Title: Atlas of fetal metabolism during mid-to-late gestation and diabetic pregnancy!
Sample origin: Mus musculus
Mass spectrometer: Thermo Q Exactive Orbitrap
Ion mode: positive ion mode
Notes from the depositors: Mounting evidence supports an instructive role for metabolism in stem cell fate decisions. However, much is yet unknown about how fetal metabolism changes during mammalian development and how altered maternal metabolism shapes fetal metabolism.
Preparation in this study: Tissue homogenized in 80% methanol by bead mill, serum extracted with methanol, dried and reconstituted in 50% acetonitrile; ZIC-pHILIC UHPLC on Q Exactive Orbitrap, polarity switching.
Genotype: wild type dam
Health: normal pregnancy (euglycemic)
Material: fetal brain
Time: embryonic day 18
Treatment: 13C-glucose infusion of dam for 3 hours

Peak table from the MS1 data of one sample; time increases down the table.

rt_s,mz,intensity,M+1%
1082,180.9634,3.2e4,-
1082,308.8845,2.8e4,-
1082,312.9061,2.6e4,-
1082,374.8557,1.9e4,-
1082,356.8958,1.9e4,-
1082,414.8480,1.5e4,-
1082,266.8958,1.4e4,-
1082,402.0142,1.3e4,-
1082,546.7904,8.9e3,-
1082,168.0432,7.5e3,-
1082,144.1379,7.0e3,-
1082,115.0946,5.9e3,-
1082,195.9766,5.2e3,-
1082,88.0581,5.1e3,-
1085,464.8426,3.1e4,-
1085,378.8779,2.3e4,-
1085,530.8118,2.1e4,29
1085,444.8491,1.5e4,-
1085,286.9272,1.3e4,-
1085,570.8075,1.3e4,-
1085,440.8766,8.2e3,-
1085,480.8188,6.0e3,-
1088,506.8497,9.0e3,-
1088,90.1109,7.8e3,-
1088,484.8416,6.3e3,-
1088,335.1564,5.3e3,-
1092,342.1683,5.1e3,-
1095,486.8627,9.5e4,-
1095,424.8626,8.0e4,-
1095,884.7911,7.8e4,16
1095,446.8444,6.7e4,-
1095,705.8357,4.6e4,12
1095,676.8084,4.2e4,-
1095,643.8356,3.8e4,-
1095,508.8446,3.3e4,-
1095,552.8084,2.8e4,-
1095,698.7910,2.6e4,-
1095,486.8367,2.5e4,-
1095,614.8098,2.5e4,-
1095,760.7906,1.6e4,-
1095,928.7544,1.3e4,-
1095,528.8533,1.2e4,-
1095,623.8260,1.1e4,-
1095,844.7719,1.1e4,-
1095,517.8629,9.2e3,-
1095,658.7714,7.9e3,-
1095,791.7905,7.8e3,-
1095,706.3373,7.8e3,74
1095,622.3552,7.2e3,-
1095,159.1011,6.0e3,-
1098,526.8811,1.5e5,8
1098,632.8448,1.3e5,10
1098,800.8087,9.7e4,16
1098,570.8446,7.7e4,-
1098,610.8629,6.0e4,-
1098,694.8449,5.8e4,10
1098,674.8357,5.7e4,-
1098,738.8086,4.8e4,-
1098,685.8265,4.3e4,-
1098,842.8001,4.2e4,-
1098,727.8175,4.1e4,-
1098,747.8269,3.6e4,-
1098,590.8537,3.5e4,-
1098,592.8261,3.5e4,-
1098,926.7823,3.4e4,-
1098,906.7728,3.4e4,-
1098,853.7907,3.2e4,-
1098,142.0051,2.9e4,-
1098,789.8179,2.4e4,-
1098,530.8285,2.3e4,-
1098,831.8092,2.1e4,-
1098,579.8629,2.0e4,-
1098,780.7991,2.0e4,-
1098,212.0625,2.0e4,-
1098,696.8177,2.0e4,-
1098,979.7637,2.0e4,-
1098,128.9688,1.9e4,-
1098,559.8539,1.9e4,-
1098,915.7921,1.8e4,-
1098,612.8353,1.8e4,-
1098,946.7924,1.7e4,-
1098,864.7807,1.7e4,-
1098,358.8912,1.7e4,-
1098,636.7908,1.5e4,-
1098,948.7620,1.5e4,-
1098,717.3280,1.4e4,115
1098,833.7812,1.1e4,-
1098,927.2831,1.1e4,-
1098,749.7982,1.0e4,-
1098,581.8352,1.0e4,-
1098,539.8437,9.8e3,-
1098,675.3376,9.6e3,-
1098,885.2934,9.1e3,138
1098,168.9691,9.0e3,-
1098,804.7553,8.7e3,-
1098,770.3107,8.6e3,-
1098,138.0546,6.2e3,-
1098,219.0982,5.6e3,-
1098,537.8717,5.3e3,-
1098,118.1202,5.2e3,-
1098,184.1327,5.1e3,-
1102,380.8987,1.8e5,6
1102,340.8804,1.6e5,4
1102,89.1076,1.5e5,-
1102,716.8266,1.2e5,13
1102,402.8807,1.2e5,6
1102,548.8629,1.1e5,7
1102,212.9350,8.3e4,-
1102,380.8729,7.9e4,-
1102,464.8809,7.6e4,-
1102,252.9272,7.6e4,-
1102,654.8268,7.3e4,-
1102,758.8176,5.3e4,16
1102,968.7732,5.1e4,16
1102,663.8449,4.6e4,-
1102,621.8539,4.1e4,-
1102,778.8270,4.0e4,-
1102,72.0813,4.0e4,-
1102,442.8989,3.9e4,-
1102,769.8085,3.8e4,-
1102,822.7907,3.7e4,-
1102,811.7997,3.6e4,-
1102,601.8445,3.4e4,-
1102,895.7818,3.0e4,-
1102,105.0423,2.8e4,-
1102,937.7728,2.7e4,-
1102,128.9582,2.4e4,-
1102,128.9918,2.2e4,-
1102,212.0326,2.2e4,-
1102,862.8096,2.1e4,-
1102,216.0657,2.0e4,-
1102,128.9480,1.9e4,-
1102,128.9572,1.8e4,-
1102,990.7550,1.8e4,-
1102,873.8005,1.7e4,-
1102,782.7730,1.5e4,-
1102,143.9843,1.4e4,-
1102,405.1978,1.4e4,-
1102,759.3194,1.3e4,63
1102,843.3012,1.2e4,-
1102,801.3104,1.2e4,134
1102,665.8171,1.1e4,-
1102,707.8087,1.1e4,-
1102,168.9218,1.1e4,-
1102,168.9530,1.1e4,-
1102,728.3191,1.0e4,-
1102,875.7719,9.8e3,-
1102,957.7833,9.7e3,-
1102,720.7720,9.5e3,-
1102,104.0083,9.1e3,-
1102,664.3459,9.0e3,-
1102,128.9466,9.0e3,-
1102,644.3373,8.5e3,-
1102,128.9596,8.4e3,-
1102,686.3283,8.1e3,-
1102,812.3002,8.1e3,-
1102,896.2832,7.5e3,-
1102,123.1166,6.9e3,-
1102,118.0055,6.0e3,-
1102,70.3157,5.5e3,-
1105,358.9168,1.3e5,-
1105,208.9378,4.4e4,-
1105,261.1199,3.4e4,-
1105,147.9976,2.2e4,-
1105,257.0984,1.4e4,-
1105,892.7774,1.3e4,-
1105,165.0115,1.0e4,-
1105,201.1229,5.8e3,-
1109,724.8131,2.1e4,-
1109,128.9134,2.1e4,-
1109,682.8219,2.0e4,-
1109,640.8313,1.6e4,-
1109,850.7867,1.4e4,-
1109,671.8310,1.4e4,-
1109,693.8137,1.4e4,-
1109,777.7951,1.3e4,-
1109,735.8037,1.3e4,-
1109,861.7768,1.1e4,-
1109,819.7860,1.1e4,-
1109,127.0751,5.2e3,-
1112,648.8187,3.1e4,-
1112,732.8005,3.0e4,-
1112,564.8367,2.9e4,-
1112,462.8183,1.8e4,-
1112,710.8183,1.7e4,-
1112,81.0173,6.2e3,-
1116,250.8906,1.7e5,-
1116,312.8906,9.5e4,-
1116,290.8828,8.5e4,-
1116,334.8724,8.1e4,-
1116,396.8726,5.3e4,-
1116,542.8549,5.1e4,-
1116,356.8542,4.7e4,-
1116,228.9090,3.2e4,-
1116,290.9088,3.2e4,-
1116,396.8467,2.8e4,-
1116,418.8548,2.7e4,-
1116,186.9175,2.6e4,-
1116,374.8908,2.5e4,-
1116,502.8363,2.4e4,-
